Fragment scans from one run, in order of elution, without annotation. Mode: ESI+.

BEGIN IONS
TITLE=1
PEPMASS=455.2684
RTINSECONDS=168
321.2088 100
395.2459 24
455.2691 83
END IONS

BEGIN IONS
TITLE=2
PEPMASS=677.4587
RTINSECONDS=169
174.1267 35
272.2004 1
347.2482 22
371.2513 1
388.2791 1
446.3260 1
504.3369 15
619.4453 7
677.4587 100
END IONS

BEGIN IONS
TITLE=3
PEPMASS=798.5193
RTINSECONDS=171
347.2487 100
520.3692 18
798.5297 15
END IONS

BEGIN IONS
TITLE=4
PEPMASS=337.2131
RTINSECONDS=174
59.0622 100
337.2099 40
END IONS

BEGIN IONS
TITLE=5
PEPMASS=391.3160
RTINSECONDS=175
149.0225 100
167.0321 14
279.1585 9
END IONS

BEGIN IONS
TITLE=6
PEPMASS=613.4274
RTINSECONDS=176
174.1267 46
214.1566 1
307.2141 8
335.1263 4
347.2473 48
387.2770 2
440.3041 3
520.3638 4
598.3881 2
613.4248 100
END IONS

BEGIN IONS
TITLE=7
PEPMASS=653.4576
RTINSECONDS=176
174.1259 51
307.2165 6
309.2821 6
310.2813 9
347.2505 4
387.2766 4
480.3353 11
636.4836 4
653.4641 100
END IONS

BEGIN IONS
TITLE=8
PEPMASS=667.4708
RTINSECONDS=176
174.1261 16
307.2172 93
321.2291 7
385.2662 9
387.2742 5
387.2916 10
389.2931 4
401.2966 57
480.3361 100
494.3543 30
555.2552 6
574.4152 12
607.3560 5
649.4482 6
652.4352 6
END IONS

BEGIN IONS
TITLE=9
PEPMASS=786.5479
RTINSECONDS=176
174.1266 25
307.2158 13
347.2474 62
480.3387 16
520.3717 8
613.4258 3
786.5471 100
END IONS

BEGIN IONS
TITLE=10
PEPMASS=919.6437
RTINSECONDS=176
307.2176 18
387.2776 6
480.3354 56
560.4069 2
653.4630 4
919.6317 100
END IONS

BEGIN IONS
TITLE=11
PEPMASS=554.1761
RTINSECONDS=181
207.0336 7
223.0627 22
266.9988 14
281.0510 14
297.0765 3
341.0188 5
355.0719 58
371.1002 100
519.1411 5
537.1500 9
537.4370 18
554.1799 25
END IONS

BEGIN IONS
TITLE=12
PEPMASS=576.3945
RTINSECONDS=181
150.0287 2
174.1295 6
205.0856 2
214.1601 3
226.1663 1
253.2652 8
279.1604 3
281.1614 2
306.2776 3
387.2632 3
387.2860 8
403.2719 23
518.3528 3
558.3901 7
559.3258 2
559.3618 2
561.3715 3
576.3959 100
END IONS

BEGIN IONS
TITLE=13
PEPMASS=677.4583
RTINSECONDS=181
174.1271 34
347.2471 26
371.2469 7
504.3375 10
617.1803 2
677.4594 100
END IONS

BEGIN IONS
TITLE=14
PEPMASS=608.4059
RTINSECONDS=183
136.0446 2
149.0191 2
173.1281 14
201.1208 11
309.2787 63
336.1559 9
408.2943 25
411.3565 3
467.3848 2
591.3845 2
591.4424 19
608.4125 100
END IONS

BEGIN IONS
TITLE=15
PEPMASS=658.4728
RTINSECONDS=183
174.1280 7
214.1600 2
307.2181 15
312.2318 7
347.2457 3
387.2800 40
392.2995 2
480.3411 6
485.3527 33
565.4340 1
623.4630 2
640.4712 4
643.4381 3
643.4654 2
658.4744 100
END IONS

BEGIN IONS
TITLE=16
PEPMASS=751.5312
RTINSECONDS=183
174.1266 11
214.1619 1
272.2021 8
307.2213 1
347.2499 23
387.2816 5
388.2819 2
403.2659 1
404.2755 2
405.2847 3
445.3237 8
520.3692 8
560.4010 2
577.3953 3
578.4098 8
691.2396 1
736.5052 1
751.5295 100
END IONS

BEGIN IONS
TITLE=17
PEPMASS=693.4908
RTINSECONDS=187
134.0953 2
174.1252 2
199.1317 1
214.1580 22
307.2161 37
347.2473 2
348.2510 2
387.2782 13
414.2702 1
415.2686 1
415.3090 2
427.3073 5
480.3358 5
520.3659 18
600.4197 2
678.4562 3
678.4818 2
693.4848 100
END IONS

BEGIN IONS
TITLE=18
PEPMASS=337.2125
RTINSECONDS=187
59.0627 100
279.0931 3
337.2093 40
END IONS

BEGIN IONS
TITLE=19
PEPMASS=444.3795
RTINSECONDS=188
59.0625 41
185.1165 5
249.2162 12
267.2699 6
309.2044 26
310.2182 91
323.2212 24
324.2229 100
384.2383 11
384.2595 22
384.2895 18
400.1600 15
408.3367 23
426.2681 8
427.3469 19
427.3786 41
427.3917 8
442.8601 4
END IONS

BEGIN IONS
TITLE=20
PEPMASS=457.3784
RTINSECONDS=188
59.0617 24
88.1109 2
184.1135 1
214.1476 2
214.1681 3
265.1732 1
281.2204 2
337.2774 1
345.9326 1
397.2826 11
439.2631 4
439.3237 1
439.3444 1
440.2066 8
440.2260 5
440.2724 2
457.3735 100
END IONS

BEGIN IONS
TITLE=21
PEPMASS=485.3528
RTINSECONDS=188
59.0649 11
174.1291 10
195.1274 6
214.1567 7
307.2221 20
308.2911 12
309.3029 19
312.2299 73
323.2278 54
324.2279 100
336.2441 22
367.2766 30
384.2402 13
384.2625 17
392.2958 9
425.3060 10
427.3125 19
444.2642 9
END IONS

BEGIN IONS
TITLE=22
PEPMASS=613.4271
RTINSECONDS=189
174.1262 48
301.1458 2
335.1260 8
347.2492 31
440.3099 2
488.0601 3
520.3732 2
613.4237 100
END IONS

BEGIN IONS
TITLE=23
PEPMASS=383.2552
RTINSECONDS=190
301.1406 15
309.2107 3
323.2252 73
365.3222 3
383.2513 100
END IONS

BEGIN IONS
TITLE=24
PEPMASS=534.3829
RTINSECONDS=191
174.1268 100
347.2482 99
434.1609 14
534.3789 75
END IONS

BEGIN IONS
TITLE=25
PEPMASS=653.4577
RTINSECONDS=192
174.1271 60
307.2151 5
347.2481 46
387.2703 2
387.2872 4
480.3352 10
653.4570 100
END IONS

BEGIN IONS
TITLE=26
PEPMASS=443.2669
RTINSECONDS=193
309.2097 51
323.2261 49
324.2308 2
383.2477 19
443.2609 100
END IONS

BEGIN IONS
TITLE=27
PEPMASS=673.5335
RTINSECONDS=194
329.2429 100
367.2821 17
389.2626 4
673.5295 86
END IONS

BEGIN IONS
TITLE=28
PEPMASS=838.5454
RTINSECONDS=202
387.2790 100
560.4000 21
838.5510 16
END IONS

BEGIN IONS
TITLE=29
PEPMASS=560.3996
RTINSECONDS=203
214.1590 5
387.2791 97
545.3725 10
560.3994 100
END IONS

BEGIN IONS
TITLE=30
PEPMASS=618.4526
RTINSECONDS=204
387.2803 100
560.4012 86
618.4521 18
END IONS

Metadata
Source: Aedes albopictus
Time: 11 days post-oviposition
Method: QTOF positive mode
Treatment: long day photoperiod (16h light:8h dark), non-diapause
Material: eggs
Study: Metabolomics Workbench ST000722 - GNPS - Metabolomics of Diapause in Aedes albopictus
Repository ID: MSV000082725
